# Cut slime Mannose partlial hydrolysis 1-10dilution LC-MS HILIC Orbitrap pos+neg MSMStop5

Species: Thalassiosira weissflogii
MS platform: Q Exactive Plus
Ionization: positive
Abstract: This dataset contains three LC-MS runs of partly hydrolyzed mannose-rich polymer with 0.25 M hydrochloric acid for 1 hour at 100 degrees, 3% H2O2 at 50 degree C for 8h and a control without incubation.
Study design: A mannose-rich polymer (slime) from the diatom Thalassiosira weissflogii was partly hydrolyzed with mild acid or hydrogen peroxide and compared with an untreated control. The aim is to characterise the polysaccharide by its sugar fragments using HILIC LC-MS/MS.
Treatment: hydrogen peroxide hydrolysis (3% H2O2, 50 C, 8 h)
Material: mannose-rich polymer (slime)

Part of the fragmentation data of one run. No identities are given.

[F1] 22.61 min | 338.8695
mz = np.array([62.9825, 101.0602, 278.9029, 279.9027, 280.9022, 300.8849, 320.8592, 321.8586, 322.8568, 338.8706])
intensity = np.array([11, 6, 8, 4, 3, 3, 100, 21, 9, 10])

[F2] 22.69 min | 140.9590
mz = np.array([55.9192, 66.0371, 74.0970, 81.0452, 95.0608, 98.9619, 116.9721, 118.9676, 121.0398, 121.8902, 123.0553, 124.0872, 139.0503, 139.1241, 140.9591])
intensity = np.array([1, 1, 7, 3, 1, 2, 24, 10, 5, 1, 2, 13, 2, 1, 100])

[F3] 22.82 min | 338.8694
mz = np.array([62.9825, 101.0601, 278.9035, 320.8592, 321.8588, 322.8560, 338.8705])
intensity = np.array([10, 5, 6, 100, 18, 7, 10])

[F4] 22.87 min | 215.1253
mz = np.array([53.0393, 57.0707, 80.9485, 88.0760, 90.9771, 95.0496, 111.0442, 141.0004, 155.0703, 157.0257, 158.0272, 173.0810, 213.1098, 213.1456, 215.1254])
intensity = np.array([1, 2, 4, 1, 2, 2, 1, 12, 2, 1, 7, 2, 3, 1, 100])

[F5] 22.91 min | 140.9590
mz = np.array([72.0813, 74.0971, 81.0452, 86.0473, 95.0606, 98.9621, 113.9641, 116.9722, 118.9676, 121.0399, 124.0867, 139.0500, 139.1123, 139.1229, 140.9590])
intensity = np.array([1, 8, 4, 1, 2, 2, 2, 31, 14, 11, 13, 3, 2, 2, 100])

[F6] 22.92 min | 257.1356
mz = np.array([71.8842, 98.9844, 155.9563, 166.8772, 197.1148, 238.8817, 255.1212, 255.2516, 257.1358])
intensity = np.array([1, 2, 1, 1, 1, 2, 2, 2, 100])

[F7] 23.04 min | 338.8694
mz = np.array([62.9826, 101.0603, 278.9032, 279.9034, 320.8593, 321.8589, 322.8570, 338.8703])
intensity = np.array([9, 4, 6, 4, 100, 17, 9, 12])

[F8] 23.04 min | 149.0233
mz = np.array([64.9280, 105.9541, 121.0289, 123.9647, 124.9680, 149.0235])
intensity = np.array([7, 5, 14, 54, 5, 100])

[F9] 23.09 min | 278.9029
mz = np.array([57.0709, 59.0500, 87.0447, 140.9592, 141.9592, 147.0924, 149.0235, 162.9409, 252.9106, 260.8930, 277.1785, 278.9033])
intensity = np.array([1, 1, 1, 10, 1, 1, 7, 4, 1, 1, 1, 100])

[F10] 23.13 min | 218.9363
mz = np.array([200.9259, 201.9255, 202.9223, 217.1052, 218.9364])
intensity = np.array([100, 11, 3, 9, 12])

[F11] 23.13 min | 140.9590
mz = np.array([57.0336, 60.0451, 74.0971, 81.0453, 95.0608, 98.9616, 113.9641, 116.9723, 118.9677, 121.0397, 124.0874, 125.0717, 131.9134, 139.0499, 139.0763, 140.9591])
intensity = np.array([1, 2, 3, 3, 2, 2, 2, 32, 12, 10, 12, 2, 1, 3, 2, 100])

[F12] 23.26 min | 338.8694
mz = np.array([62.9826, 101.0603, 278.9031, 279.9033, 300.8841, 320.8593, 321.8590, 322.8560, 338.8708])
intensity = np.array([11, 4, 6, 4, 3, 100, 19, 6, 11])

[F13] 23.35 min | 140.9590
mz = np.array([74.0970, 81.0451, 95.0607, 96.0811, 112.9666, 113.9640, 116.9721, 118.9678, 121.0399, 124.0871, 125.0708, 139.0505, 139.0753, 140.9591])
intensity = np.array([2, 3, 2, 2, 1, 2, 29, 10, 10, 14, 2, 3, 1, 100])

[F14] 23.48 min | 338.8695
mz = np.array([62.9825, 101.0601, 278.9027, 279.9008, 320.8591, 321.8585, 322.8562, 338.8705])
intensity = np.array([9, 4, 7, 3, 100, 18, 8, 11])

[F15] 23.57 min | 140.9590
mz = np.array([57.9357, 74.0971, 81.0452, 95.0607, 98.9610, 116.9721, 118.9675, 121.0398, 124.0871, 139.0502, 140.9590])
intensity = np.array([2, 6, 7, 2, 2, 30, 18, 12, 9, 7, 100])

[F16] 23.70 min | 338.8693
mz = np.array([62.9825, 101.0601, 278.9025, 320.8592, 321.8588, 322.8572, 338.8704])
intensity = np.array([12, 3, 6, 100, 19, 7, 12])

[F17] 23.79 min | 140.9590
mz = np.array([74.0970, 79.0505, 81.0452, 95.0605, 95.0866, 97.0649, 112.9667, 116.9723, 118.9675, 121.0399, 124.0871, 125.0712, 139.0504, 139.0753, 140.9590])
intensity = np.array([5, 1, 6, 1, 1, 1, 2, 26, 10, 8, 12, 2, 5, 1, 100])

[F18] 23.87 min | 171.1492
mz = np.array([72.0451, 83.0860, 89.0715, 109.1016, 153.0911, 171.1492])
intensity = np.array([19, 4, 46, 2, 3, 100])

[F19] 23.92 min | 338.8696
mz = np.array([62.9825, 101.0600, 278.9030, 279.9027, 320.8590, 321.8588, 322.8566, 338.8703])
intensity = np.array([10, 4, 6, 3, 100, 17, 7, 11])

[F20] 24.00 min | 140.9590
mz = np.array([57.9357, 74.0970, 81.0454, 95.0609, 95.0860, 98.9852, 116.9724, 118.9677, 121.0399, 122.0603, 123.0550, 124.0871, 125.0707, 128.9054, 139.0503, 140.9591])
intensity = np.array([2, 8, 3, 2, 2, 1, 32, 17, 9, 2, 2, 13, 2, 2, 2, 100])

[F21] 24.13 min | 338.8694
mz = np.array([62.9825, 101.0604, 278.9033, 279.9029, 320.8592, 321.8587, 322.8564, 338.8699])
intensity = np.array([10, 4, 6, 3, 100, 19, 8, 12])

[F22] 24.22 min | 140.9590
mz = np.array([74.0971, 81.0453, 98.9616, 116.9723, 118.9676, 121.0398, 121.0869, 121.1180, 122.0432, 123.0555, 124.0872, 125.0718, 139.0504, 139.0757, 139.1228, 140.9591])
intensity = np.array([3, 3, 2, 32, 15, 7, 1, 2, 2, 1, 10, 2, 2, 1, 1, 100])

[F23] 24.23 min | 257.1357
mz = np.array([57.0707, 71.0862, 144.1748, 155.0674, 197.1128, 238.8807, 240.2337, 255.1202, 257.1359])
intensity = np.array([2, 1, 3, 1, 1, 2, 1, 2, 100])

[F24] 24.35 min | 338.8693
mz = np.array([62.9825, 101.0605, 278.9032, 320.8593, 321.8591, 322.8568, 338.8705])
intensity = np.array([9, 3, 6, 100, 19, 8, 11])

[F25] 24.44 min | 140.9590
mz = np.array([57.9355, 74.0970, 81.0452, 95.0605, 116.9722, 118.9675, 121.0397, 123.0559, 124.0871, 125.0712, 139.0500, 140.9591])
intensity = np.array([2, 6, 2, 2, 28, 13, 8, 2, 12, 2, 3, 100])

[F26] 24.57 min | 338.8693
mz = np.array([62.9826, 101.0601, 278.9028, 279.9028, 320.8593, 321.8588, 322.8572, 338.8702])
intensity = np.array([11, 3, 6, 3, 100, 21, 7, 11])

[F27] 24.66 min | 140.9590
mz = np.array([74.0971, 81.0454, 95.0611, 95.0865, 113.9637, 116.9722, 118.9675, 121.0401, 122.0432, 123.0554, 124.0874, 139.0501, 139.1115, 140.9591])
intensity = np.array([3, 5, 2, 2, 2, 28, 12, 9, 2, 1, 11, 2, 1, 100])

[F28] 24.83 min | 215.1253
mz = np.array([53.0394, 57.0706, 71.0862, 80.9485, 88.0761, 90.9771, 95.0495, 111.0443, 141.0005, 155.0703, 158.0271, 173.0807, 213.1099, 213.1461, 215.1254])
intensity = np.array([1, 1, 1, 3, 1, 1, 1, 1, 10, 2, 6, 2, 3, 1, 100])

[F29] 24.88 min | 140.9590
mz = np.array([60.0453, 74.0970, 81.0452, 95.0609, 96.1024, 110.9641, 116.9723, 118.9676, 121.0397, 123.0555, 124.0872, 139.0204, 139.0503, 140.9591])
intensity = np.array([1, 3, 5, 2, 1, 1, 31, 11, 8, 2, 11, 1, 3, 100])

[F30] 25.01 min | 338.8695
mz = np.array([62.9825, 101.0602, 278.9028, 279.9028, 320.8592, 321.8588, 322.8564, 338.8710])
intensity = np.array([11, 3, 7, 4, 100, 22, 9, 11])

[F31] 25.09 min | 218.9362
mz = np.array([200.9258, 201.9253, 202.9224, 217.1052, 218.9364])
intensity = np.array([100, 10, 3, 8, 11])

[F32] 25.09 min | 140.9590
mz = np.array([57.9355, 74.0970, 81.0452, 89.9550, 95.0855, 113.9636, 116.9721, 118.9675, 121.0399, 124.0869, 137.9077, 139.0207, 139.0502, 140.9590])
intensity = np.array([1, 6, 7, 2, 1, 2, 28, 13, 10, 10, 2, 2, 6, 100])

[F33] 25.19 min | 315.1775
mz = np.array([211.1478, 212.1638, 308.9065, 313.2344, 313.3286, 315.1772])
intensity = np.array([1, 1, 1, 4, 1, 100])

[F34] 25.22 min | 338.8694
mz = np.array([62.9825, 101.0597, 278.9027, 279.9025, 320.8590, 321.8585, 322.8565, 338.8702])
intensity = np.array([9, 3, 6, 4, 100, 21, 10, 11])

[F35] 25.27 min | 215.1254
mz = np.array([53.0393, 57.0707, 71.0860, 80.9484, 88.0760, 90.9770, 95.0497, 111.0443, 141.0004, 142.0038, 155.0703, 158.0271, 173.0809, 213.1100, 213.1447, 215.1253])
intensity = np.array([1, 2, 1, 4, 1, 1, 2, 1, 11, 1, 2, 7, 2, 3, 1, 100])

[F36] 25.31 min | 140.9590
mz = np.array([60.9466, 74.0971, 81.0451, 95.0862, 116.9721, 118.9676, 121.0397, 123.0560, 124.0873, 128.0535, 139.0499, 139.1117, 140.9591])
intensity = np.array([1, 6, 6, 2, 27, 15, 9, 2, 12, 2, 3, 2, 100])

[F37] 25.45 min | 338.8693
mz = np.array([62.9825, 278.9031, 279.9028, 320.8591, 321.8587, 322.8569, 338.8702])
intensity = np.array([10, 7, 3, 100, 19, 7, 10])

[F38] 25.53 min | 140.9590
mz = np.array([74.0969, 81.0452, 95.0608, 98.9617, 116.9723, 118.9675, 121.0399, 124.0872, 139.0509, 140.9590])
intensity = np.array([5, 6, 2, 3, 29, 14, 7, 12, 2, 100])

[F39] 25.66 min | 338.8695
mz = np.array([62.9825, 101.0602, 278.9026, 320.8594, 321.8588, 322.8565, 338.8703])
intensity = np.array([10, 3, 5, 100, 20, 8, 11])

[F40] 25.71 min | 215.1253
mz = np.array([53.0394, 57.0707, 80.9485, 88.0763, 90.9772, 95.0497, 111.0445, 141.0006, 142.0035, 155.0704, 158.0271, 173.0807, 213.1098, 213.1457, 215.1254])
intensity = np.array([1, 2, 3, 1, 1, 2, 1, 10, 1, 2, 7, 2, 3, 1, 100])

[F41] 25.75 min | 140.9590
mz = np.array([57.9355, 74.0491, 74.0971, 81.0450, 116.0367, 116.9723, 118.9678, 121.0396, 123.0557, 124.0874, 139.0507, 140.9591])
intensity = np.array([2, 1, 8, 6, 1, 31, 18, 10, 1, 11, 5, 100])

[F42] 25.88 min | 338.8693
mz = np.array([62.9825, 101.0602, 278.9032, 320.8592, 321.8589, 322.8570, 338.8701])
intensity = np.array([10, 4, 6, 100, 20, 8, 12])

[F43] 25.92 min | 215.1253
mz = np.array([53.0394, 57.0707, 71.0861, 77.0391, 80.9485, 88.0761, 90.9771, 95.0498, 111.0442, 141.0004, 142.0034, 155.0703, 158.0270, 173.0809, 213.1098, 213.1460, 215.1254])
intensity = np.array([1, 2, 1, 1, 3, 1, 1, 2, 1, 12, 1, 1, 8, 2, 3, 1, 100])

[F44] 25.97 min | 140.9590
mz = np.array([57.9356, 74.0970, 81.0453, 95.0610, 98.9620, 116.9722, 118.9675, 121.0397, 123.0554, 124.0872, 125.0712, 139.0506, 140.9591])
intensity = np.array([2, 3, 5, 1, 1, 34, 16, 9, 1, 12, 2, 3, 100])

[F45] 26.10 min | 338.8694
mz = np.array([62.9825, 278.9032, 320.8592, 321.8587, 322.8570, 338.8707])
intensity = np.array([10, 6, 100, 21, 7, 10])

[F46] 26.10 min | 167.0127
mz = np.array([59.0612, 84.9603, 102.9707, 107.0496, 107.0860, 120.9813, 121.1013, 125.9866, 143.9973, 149.0965, 150.0552])
intensity = np.array([3, 100, 19, 7, 9, 3, 5, 10, 8, 8, 8])

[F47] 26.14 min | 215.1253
mz = np.array([53.0394, 57.0707, 71.0862, 80.9484, 88.0760, 90.9770, 95.0495, 111.0445, 141.0004, 142.0031, 155.0700, 158.0270, 173.0810, 213.1099, 213.1460, 215.1254])
intensity = np.array([1, 2, 1, 3, 1, 1, 2, 1, 12, 1, 2, 9, 2, 3, 1, 100])

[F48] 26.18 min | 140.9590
mz = np.array([57.9354, 74.0970, 76.9513, 81.0453, 95.0859, 98.9613, 113.9637, 116.9721, 118.9676, 121.0399, 123.0547, 124.0870, 139.0504, 140.9590])
intensity = np.array([2, 7, 1, 6, 2, 2, 2, 35, 15, 11, 2, 8, 2, 100])

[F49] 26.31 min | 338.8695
mz = np.array([62.9825, 278.9027, 320.8590, 321.8585, 322.8575, 338.8701])
intensity = np.array([10, 5, 100, 19, 8, 12])

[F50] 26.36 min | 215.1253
mz = np.array([53.0393, 57.0707, 71.0860, 77.0392, 80.9484, 88.0761, 90.9771, 95.0496, 111.0442, 141.0005, 142.0039, 155.0699, 158.0271, 159.0307, 173.0809, 213.1101, 213.1461, 215.1254])
intensity = np.array([1, 2, 1, 1, 2, 1, 1, 2, 1, 15, 1, 1, 9, 1, 2, 3, 1, 100])

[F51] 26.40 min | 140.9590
mz = np.array([57.9355, 59.8973, 74.0971, 81.0453, 110.8779, 116.9722, 117.9697, 118.9675, 121.0325, 121.0396, 123.0559, 124.0872, 139.0508, 139.0755, 140.9592])
intensity = np.array([2, 1, 5, 2, 1, 26, 2, 13, 1, 9, 1, 12, 2, 1, 100])

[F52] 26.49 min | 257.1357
mz = np.array([57.0707, 71.0863, 80.1081, 123.0550, 144.1747, 171.0627, 238.8833, 257.1359])
intensity = np.array([2, 1, 1, 1, 2, 2, 1, 100])

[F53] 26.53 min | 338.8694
mz = np.array([62.9825, 278.9030, 320.8592, 321.8590, 322.8565, 338.8699])
intensity = np.array([9, 5, 100, 19, 7, 10])

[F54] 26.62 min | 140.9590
mz = np.array([60.0449, 74.0970, 81.0453, 95.0609, 96.0812, 98.9620, 116.9720, 117.9701, 118.9678, 121.0400, 123.0553, 124.0865, 125.0718, 125.1100, 139.0501, 139.0757, 140.9591])
intensity = np.array([2, 6, 2, 1, 2, 1, 31, 3, 19, 10, 2, 12, 1, 2, 2, 1, 100])

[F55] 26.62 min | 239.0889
mz = np.array([59.0498, 89.0602, 90.9772, 95.0860, 106.8971, 109.1013, 191.8791, 214.8946, 222.9077, 239.0888])
intensity = np.array([10, 11, 10, 8, 2, 2, 9, 13, 64, 100])

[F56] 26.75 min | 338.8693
mz = np.array([62.9825, 101.0602, 278.9029, 279.9032, 320.8592, 321.8587, 322.8572, 338.8700])
intensity = np.array([10, 3, 5, 3, 100, 20, 7, 10])

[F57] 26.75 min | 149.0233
mz = np.array([64.9279, 105.9540, 121.0286, 123.9646, 124.9678, 132.1022, 146.9809, 149.0234])
intensity = np.array([6, 4, 12, 47, 5, 3, 2, 100])

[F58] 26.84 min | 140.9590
mz = np.array([62.0389, 66.8881, 74.0968, 81.0454, 98.9615, 116.9721, 117.9692, 118.9677, 121.0398, 123.0551, 124.0872, 132.9662, 139.0504, 140.9590])
intensity = np.array([1, 9, 6, 3, 2, 43, 2, 20, 10, 3, 14, 1, 3, 100])

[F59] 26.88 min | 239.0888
mz = np.array([59.0498, 66.9259, 89.0600, 90.9772, 95.0863, 191.8794, 214.8958, 222.9077, 237.1475, 239.0887])
intensity = np.array([8, 10, 5, 18, 3, 12, 15, 69, 3, 100])

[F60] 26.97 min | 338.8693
mz = np.array([62.9825, 101.0601, 278.9024, 320.8590, 321.8587, 322.8560, 338.8702])
intensity = np.array([11, 3, 6, 100, 20, 7, 10])

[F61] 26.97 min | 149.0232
mz = np.array([64.9279, 105.9538, 121.0286, 123.9646, 124.9678, 149.0233])
intensity = np.array([5, 2, 12, 50, 5, 100])

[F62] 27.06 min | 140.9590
mz = np.array([66.8877, 74.0970, 81.0453, 98.9618, 116.9722, 118.9678, 121.0399, 122.0434, 123.0552, 124.0871, 139.0503, 140.9590])
intensity = np.array([8, 7, 3, 2, 37, 17, 12, 2, 2, 13, 6, 100])

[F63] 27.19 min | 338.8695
mz = np.array([62.9825, 101.0601, 278.9028, 320.8591, 321.8585, 322.8571, 338.8704])
intensity = np.array([10, 4, 5, 100, 20, 8, 12])

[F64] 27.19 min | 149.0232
mz = np.array([64.9279, 105.9541, 121.0287, 123.9646, 124.9679, 132.1016, 149.0234])
intensity = np.array([5, 4, 12, 42, 5, 1, 100])

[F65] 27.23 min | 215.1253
mz = np.array([53.0393, 57.0707, 77.0391, 80.9483, 95.0494, 111.0442, 141.0004, 142.0035, 155.0700, 158.0269, 159.0308, 173.0807, 213.1097, 213.1454, 215.1253])
intensity = np.array([1, 2, 1, 2, 2, 1, 14, 1, 2, 8, 1, 1, 3, 1, 100])

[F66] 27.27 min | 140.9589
mz = np.array([66.8870, 66.8905, 74.0970, 81.0454, 95.0611, 98.9614, 100.9568, 116.9722, 118.9680, 121.0402, 123.0555, 124.0873, 139.0501, 140.9590])
intensity = np.array([5, 4, 7, 4, 3, 2, 2, 35, 20, 12, 3, 14, 3, 100])

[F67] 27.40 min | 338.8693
mz = np.array([62.9825, 278.9031, 279.9030, 320.8592, 321.8589, 322.8563, 338.8701])
intensity = np.array([11, 6, 3, 100, 19, 7, 11])

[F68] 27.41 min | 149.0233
mz = np.array([64.9279, 105.9541, 121.0288, 123.9647, 124.9680, 149.0234])
intensity = np.array([5, 4, 11, 49, 5, 100])

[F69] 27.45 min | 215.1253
mz = np.array([53.0393, 57.0706, 80.9484, 88.0760, 90.9772, 95.0496, 111.0442, 141.0004, 155.0701, 158.0270, 173.0808, 213.1095, 213.1455, 215.1253])
intensity = np.array([1, 2, 3, 1, 1, 2, 1, 10, 1, 7, 2, 4, 1, 100])

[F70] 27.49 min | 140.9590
mz = np.array([57.9354, 66.8889, 74.0970, 81.0453, 95.0609, 98.9621, 116.9723, 117.9694, 118.9675, 121.0397, 123.0556, 124.0871, 139.0502, 139.0754, 140.9590])
intensity = np.array([2, 8, 10, 2, 1, 2, 32, 1, 16, 7, 2, 11, 5, 1, 100])

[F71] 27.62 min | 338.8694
mz = np.array([62.9825, 101.0602, 278.9030, 320.8592, 321.8588, 322.8569, 338.8697])
intensity = np.array([11, 3, 5, 100, 19, 8, 11])

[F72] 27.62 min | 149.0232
mz = np.array([64.9280, 105.9541, 121.0287, 123.9645, 124.9681, 132.1020, 149.0234])
intensity = np.array([6, 3, 13, 55, 5, 2, 100])

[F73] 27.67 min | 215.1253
mz = np.array([53.0394, 57.0707, 71.0863, 80.9485, 88.0760, 90.9772, 95.0493, 111.0442, 141.0004, 142.0034, 155.0706, 158.0271, 173.0809, 213.1101, 213.1454, 215.1254])
intensity = np.array([1, 2, 1, 3, 1, 1, 1, 1, 12, 1, 2, 8, 2, 3, 1, 100])

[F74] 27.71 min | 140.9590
mz = np.array([57.9355, 66.8865, 66.8897, 74.0970, 81.0451, 95.0610, 98.9621, 116.9721, 117.9694, 118.9674, 121.0397, 123.0553, 124.0873, 139.0498, 140.9591])
intensity = np.array([1, 1, 8, 9, 3, 2, 2, 34, 2, 16, 10, 3, 12, 2, 100])
